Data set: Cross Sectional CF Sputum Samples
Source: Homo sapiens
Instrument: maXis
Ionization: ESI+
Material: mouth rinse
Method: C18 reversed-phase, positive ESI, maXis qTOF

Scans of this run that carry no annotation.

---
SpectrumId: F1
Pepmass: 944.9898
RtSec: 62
x: [138.9055, 140.9088, 305.7895, 356.9665, 364.7834, 368.0902, 448.6771, 461.0652, 488.0411, 515.7748, 551.2676, 590.1849, 608.5759, 628.5242, 651.7901, 700.7056, 711.2852, 719.4518, 733.6025, 895.1832, 902.7168, 945.0030]
intensity: [75, 84, 71, 58, 64, 77, 78, 51, 54, 88, 54, 59, 61, 52, 62, 55, 100, 51, 78, 62, 52, 97]

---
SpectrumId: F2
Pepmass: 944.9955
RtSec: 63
x: [86.9210, 198.8604, 275.0470, 497.9631, 532.4397, 533.7799, 573.0607, 607.3357, 610.5586, 658.0779, 662.4810, 664.5139, 699.7534, 726.4697, 753.7519, 778.4503, 782.4654, 786.4575, 787.1321, 872.8949, 921.9725, 945.0052]
intensity: [87, 69, 74, 80, 100, 51, 57, 56, 80, 54, 67, 46, 44, 52, 88, 59, 52, 66, 48, 59, 56, 97]

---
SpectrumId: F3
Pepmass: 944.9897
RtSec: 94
x: [267.1624, 413.8625, 519.9365, 549.1274, 565.6611, 584.6730, 604.5661, 605.0012, 622.6571, 628.9179, 670.4663, 701.9584, 712.8712, 730.3970, 770.5774, 772.3005, 785.5880, 786.5857, 856.9000, 871.9379, 943.3965, 944.9847]
intensity: [34, 31, 27, 39, 36, 25, 30, 32, 26, 30, 30, 22, 33, 23, 41, 26, 22, 35, 40, 41, 25, 100]

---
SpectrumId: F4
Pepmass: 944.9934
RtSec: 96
x: [142.9002, 153.0403, 178.1342, 255.1770, 316.9683, 404.4894, 422.6805, 446.2548, 502.0970, 535.7933, 566.7252, 571.9094, 648.4800, 664.9442, 694.4888, 698.5179, 729.1348, 738.7531, 744.7898, 762.5037, 780.4258, 941.2117]
intensity: [93, 83, 76, 86, 58, 98, 71, 100, 59, 76, 76, 64, 56, 64, 76, 76, 97, 73, 69, 93, 56, 86]

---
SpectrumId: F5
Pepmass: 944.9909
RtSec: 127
x: [238.8672, 283.0229, 283.9734, 284.8853, 330.7296, 525.7272, 553.6971, 558.5961, 564.8150, 571.8145, 578.3835, 624.9707, 634.8492, 645.8555, 686.7885, 734.8896, 782.9324, 800.1298, 817.7073, 928.8359, 935.7371, 944.9916]
intensity: [11, 13, 19, 13, 13, 13, 13, 20, 15, 11, 11, 15, 17, 10, 18, 10, 13, 11, 12, 10, 14, 100]

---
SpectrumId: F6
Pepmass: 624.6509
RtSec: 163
x: [129.1021, 147.0748, 157.0964, 185.0927, 229.9052, 243.1075, 244.1297, 245.1198, 377.1719, 382.1895, 391.6796, 394.1857, 502.2849, 526.2751, 527.2515, 532.0826, 539.5970, 558.0473, 561.7814, 565.3104, 622.0282, 623.0264]
intensity: [10, 7, 24, 14, 7, 6, 7, 6, 6, 6, 5, 5, 5, 5, 5, 5, 7, 5, 6, 7, 100, 17]

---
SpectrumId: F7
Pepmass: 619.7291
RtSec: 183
x: [85.0409, 101.0696, 127.0502, 181.0968, 185.0893, 206.1300, 212.1439, 226.1182, 239.1162, 248.1042, 266.1482, 279.1376, 297.1542, 326.1436, 331.6666, 339.1646, 340.1942, 344.6746, 355.1735, 363.1753, 477.2491, 591.2827]
intensity: [20, 18, 20, 23, 32, 20, 30, 100, 27, 19, 22, 19, 19, 18, 18, 21, 22, 19, 20, 25, 24, 18]

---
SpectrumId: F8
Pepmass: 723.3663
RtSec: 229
x: [159.0846, 185.1649, 186.1636, 187.0598, 213.1588, 229.1522, 257.1371, 385.1874, 386.1680, 470.2493, 478.6885, 487.2817, 540.1046, 545.2355, 583.3329, 587.6620, 611.2712, 617.6476, 678.3339, 689.1248, 691.3496, 696.9536]
intensity: [12, 46, 19, 15, 100, 26, 14, 11, 26, 19, 12, 12, 12, 11, 16, 16, 11, 13, 14, 12, 14, 12]

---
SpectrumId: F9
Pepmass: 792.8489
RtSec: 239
x: [138.0612, 146.8386, 217.0831, 229.1543, 230.1543, 245.0848, 279.2236, 281.1135, 340.1539, 455.1755, 523.2012, 532.2338, 559.2437, 584.2236, 623.2630, 674.2469, 675.3038, 684.2702, 699.2422, 700.3766, 716.8527, 768.3784]
intensity: [5, 5, 6, 100, 21, 7, 7, 5, 8, 8, 5, 5, 23, 11, 5, 5, 6, 5, 10, 7, 5, 8]

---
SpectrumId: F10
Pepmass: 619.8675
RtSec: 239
x: [120.0794, 131.0675, 146.1183, 177.1102, 187.1360, 230.1125, 231.1154, 237.1286, 240.2058, 241.1038, 294.1634, 303.1674, 308.1162, 331.1747, 339.1995, 346.1174, 349.1789, 366.0377, 419.2375, 422.2070, 479.1021, 511.8190]
intensity: [56, 47, 49, 47, 68, 86, 100, 53, 48, 53, 55, 50, 53, 63, 49, 50, 58, 49, 76, 48, 62, 54]

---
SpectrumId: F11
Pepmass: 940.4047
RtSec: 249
x: [52.0019, 146.1157, 168.0428, 180.0576, 244.1297, 256.1148, 259.1996, 280.2041, 339.1626, 349.1675, 407.1967, 413.1633, 424.2842, 443.2854, 444.2892, 487.2597, 527.2371, 530.2083, 530.3138, 531.3326, 582.2498, 722.3339]
intensity: [31, 66, 29, 30, 77, 28, 62, 31, 28, 28, 28, 30, 30, 100, 28, 29, 28, 28, 47, 30, 44, 29]

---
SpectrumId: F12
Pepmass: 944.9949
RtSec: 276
x: [95.9940, 201.1208, 211.1407, 229.1523, 429.2743, 474.2370, 483.2316, 639.7932, 646.3213, 647.3122, 648.9823, 678.7022, 711.3813, 728.1271, 748.8707, 760.6506, 769.3377, 784.7034, 819.5683, 819.6252, 832.8474, 945.0010]
intensity: [42, 30, 31, 32, 30, 35, 29, 33, 27, 35, 28, 36, 30, 30, 27, 31, 30, 28, 45, 30, 30, 100]

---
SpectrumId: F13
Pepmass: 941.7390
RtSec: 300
x: [86.0947, 126.0753, 135.0067, 177.0827, 183.1465, 187.0681, 258.1104, 285.8427, 306.1410, 317.1279, 318.9469, 422.1907, 435.1758, 690.2946, 755.8279, 766.9409, 788.6617, 790.8517, 825.8400, 831.9250, 885.3321, 931.3771]
intensity: [81, 65, 78, 85, 72, 81, 75, 85, 100, 75, 79, 75, 93, 72, 66, 79, 72, 78, 66, 68, 94, 71]

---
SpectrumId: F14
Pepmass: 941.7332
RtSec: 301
x: [120.0772, 143.1192, 177.0862, 207.1333, 258.1099, 287.1314, 325.1897, 331.2291, 353.1127, 434.1854, 434.2268, 455.2025, 456.2762, 524.0702, 705.4317, 745.0351, 790.4327, 821.7038, 826.9489, 838.9568, 872.4321, 915.2557]
intensity: [22, 27, 26, 28, 100, 28, 28, 20, 27, 20, 21, 24, 21, 22, 28, 20, 30, 20, 20, 23, 20, 23]

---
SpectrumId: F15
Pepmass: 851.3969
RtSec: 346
x: [101.0727, 120.0798, 136.0806, 184.0732, 196.8669, 231.1185, 260.9670, 286.9731, 437.1938, 437.2674, 438.1085, 438.1953, 439.1928, 441.2034, 441.2780, 442.2139, 465.8459, 471.2590, 516.9543, 591.2146, 808.0030, 808.9999]
intensity: [13, 21, 16, 13, 11, 13, 11, 11, 100, 22, 11, 32, 16, 22, 10, 15, 13, 14, 13, 12, 46, 15]

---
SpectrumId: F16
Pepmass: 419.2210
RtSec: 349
x: [98.9457, 108.0480, 112.9943, 132.9910, 164.9422, 189.0309, 189.2003, 190.0343, 210.9270, 237.9222, 243.0456, 245.0934, 246.0988, 258.0402, 263.1005, 271.8457, 274.0954, 278.8617, 293.1042, 335.2535, 358.2375, 417.2143]
intensity: [8, 14, 9, 8, 10, 100, 9, 10, 9, 10, 10, 54, 9, 11, 8, 10, 10, 11, 10, 8, 9, 9]

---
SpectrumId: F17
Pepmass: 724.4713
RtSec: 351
x: [118.9971, 127.1243, 140.0631, 156.0654, 181.1024, 224.1545, 224.8783, 235.0974, 249.1201, 250.1534, 274.0165, 302.0610, 359.9478, 376.1048, 434.9687, 437.1931, 438.2007, 439.1983, 471.0433, 494.7795, 514.9812, 665.1965]
intensity: [16, 10, 10, 10, 13, 11, 11, 12, 10, 10, 10, 10, 11, 10, 10, 100, 35, 25, 13, 10, 10, 11]

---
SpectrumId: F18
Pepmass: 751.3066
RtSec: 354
x: [110.0711, 115.0788, 136.0736, 152.1516, 191.1219, 207.0531, 217.1446, 235.1187, 241.0847, 252.7982, 272.7378, 313.0348, 323.9362, 336.1221, 337.1034, 363.1264, 414.0167, 428.7101, 437.1919, 438.1947, 495.8898, 530.0760]
intensity: [13, 15, 12, 11, 15, 11, 12, 16, 13, 13, 12, 14, 13, 13, 28, 12, 11, 12, 100, 28, 11, 11]

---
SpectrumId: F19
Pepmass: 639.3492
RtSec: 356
x: [135.0020, 141.0716, 175.9653, 210.0442, 235.1337, 242.9585, 251.0783, 282.8390, 298.8629, 298.9591, 308.1544, 343.1426, 367.7241, 409.1767, 423.9935, 434.9639, 437.1942, 438.1955, 439.1997, 468.8363, 513.8127, 521.1611]
intensity: [13, 13, 14, 12, 13, 13, 11, 13, 14, 12, 12, 12, 15, 13, 12, 11, 100, 29, 12, 16, 13, 11]

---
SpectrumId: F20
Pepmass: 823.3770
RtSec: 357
x: [111.0648, 160.0387, 194.0486, 235.1001, 243.0731, 303.0910, 304.1128, 359.2913, 382.0491, 409.1764, 436.1562, 437.0518, 437.1924, 438.1959, 439.1940, 517.1345, 615.0317, 720.3530]
intensity: [5, 5, 5, 8, 5, 4, 4, 4, 5, 18, 4, 6, 100, 35, 14, 4, 5, 5]

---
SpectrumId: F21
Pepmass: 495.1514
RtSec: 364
x: [111.0711, 135.1129, 143.0715, 146.9975, 177.1249, 219.2086, 258.9604, 277.0850, 339.8183, 350.9416, 386.8668, 391.1483, 395.4651, 407.1888, 409.1728, 415.0079, 432.8729, 437.1184, 437.1910, 438.1983, 453.2955, 455.0706]
intensity: [12, 8, 8, 7, 10, 8, 8, 9, 7, 7, 8, 7, 10, 7, 9, 11, 9, 9, 100, 19, 8, 7]

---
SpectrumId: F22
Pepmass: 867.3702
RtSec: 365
x: [453.1665, 454.1682, 455.1687]
intensity: [100, 27, 15]

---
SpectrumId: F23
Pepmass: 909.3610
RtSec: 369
x: [86.0965, 160.1722, 224.0235, 321.3724, 325.1466, 329.0150, 429.2578, 437.1933, 437.2665, 438.1970, 438.2666, 471.1597, 491.0059, 495.1522, 495.2153, 496.1595, 496.2402, 499.1574, 506.5753, 517.1860, 533.1469, 582.7573]
intensity: [8, 7, 8, 7, 7, 7, 7, 100, 9, 41, 7, 7, 7, 16, 7, 8, 7, 7, 7, 7, 7, 8]

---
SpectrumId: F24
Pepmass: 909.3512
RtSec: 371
x: [86.0928, 186.1529, 200.1803, 211.0654, 244.1096, 254.8281, 261.9473, 307.2932, 315.2015, 401.1902, 437.1919, 437.4636, 438.1945, 439.1949, 440.5124, 442.7473, 495.9826, 496.1614, 497.1541, 522.2603, 570.1476, 702.0800]
intensity: [8, 10, 10, 11, 9, 9, 9, 9, 11, 10, 100, 9, 45, 13, 9, 12, 9, 9, 10, 9, 9, 10]

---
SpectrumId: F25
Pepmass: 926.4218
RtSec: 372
x: [155.0240, 161.8445, 212.0861, 216.9600, 263.1390, 281.1234, 415.2034, 416.2186, 417.2082, 437.1891, 440.1306, 443.8481, 495.1924, 496.1840, 512.2192, 517.1703, 645.1641, 847.9799, 922.0085, 923.0093, 923.2517, 924.0117]
intensity: [8, 8, 8, 8, 8, 8, 15, 10, 9, 40, 13, 10, 26, 11, 16, 64, 8, 8, 100, 62, 8, 33]

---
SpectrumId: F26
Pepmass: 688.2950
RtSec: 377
x: [96.1011, 139.1377, 155.0017, 179.1120, 211.1174, 242.1382, 258.9765, 267.1300, 278.1649, 281.1301, 293.0665, 341.0178, 389.7539, 418.3720, 432.8234, 437.1929, 438.1976, 439.2021, 464.8507, 571.0261, 592.1765, 611.2714]
intensity: [6, 14, 4, 4, 6, 5, 6, 6, 5, 5, 5, 6, 6, 4, 4, 100, 31, 8, 5, 5, 5, 6]

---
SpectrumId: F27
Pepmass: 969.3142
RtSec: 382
x: [142.9442, 157.1374, 159.0921, 262.1564, 328.8597, 343.2054, 398.1499, 436.9481, 437.1927, 437.2930, 438.1933, 491.3008, 513.1281, 515.1088, 516.1136, 529.1108, 551.1348, 554.1092, 558.0515, 631.0087, 779.2550, 870.4244]
intensity: [9, 8, 8, 8, 7, 10, 9, 9, 100, 11, 34, 7, 9, 8, 9, 8, 8, 10, 8, 8, 9, 8]

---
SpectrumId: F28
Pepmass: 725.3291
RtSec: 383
x: [92.0886, 107.8847, 121.0638, 142.9435, 144.9393, 146.9930, 245.0951, 265.1648, 311.1249, 313.1143, 313.1578, 329.1334, 337.2727, 357.4401, 366.1136, 388.0722, 428.9817, 437.1923, 438.1977, 439.1979, 564.0787, 588.3177]
intensity: [12, 11, 13, 14, 10, 14, 12, 13, 48, 11, 16, 10, 11, 12, 11, 10, 11, 100, 44, 11, 11, 11]

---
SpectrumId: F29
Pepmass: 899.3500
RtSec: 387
x: [119.0881, 120.0837, 153.0970, 184.0704, 187.0735, 200.1437, 323.1602, 342.1972, 355.1925, 356.8766, 417.2198, 435.3333, 437.1928, 438.1941, 439.2017, 463.1594, 464.1605, 476.1738, 485.1450, 489.2894, 577.9396, 841.1343]
intensity: [9, 9, 7, 7, 7, 7, 7, 8, 8, 7, 8, 9, 100, 36, 8, 8, 7, 7, 12, 9, 8, 8]

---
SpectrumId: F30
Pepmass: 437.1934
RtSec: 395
x: [96.9859, 108.0913, 121.0944, 136.0921, 147.0361, 149.0266, 165.0108, 169.0504, 189.0334, 202.0549, 229.0799, 230.0769, 246.7317, 259.0923, 260.0973, 283.0465, 303.1197, 304.1215, 359.2501, 402.3058, 419.1978, 437.1917]
intensity: [2, 3, 3, 2, 4, 2, 2, 4, 2, 2, 2, 3, 2, 6, 2, 3, 16, 4, 3, 2, 4, 100]
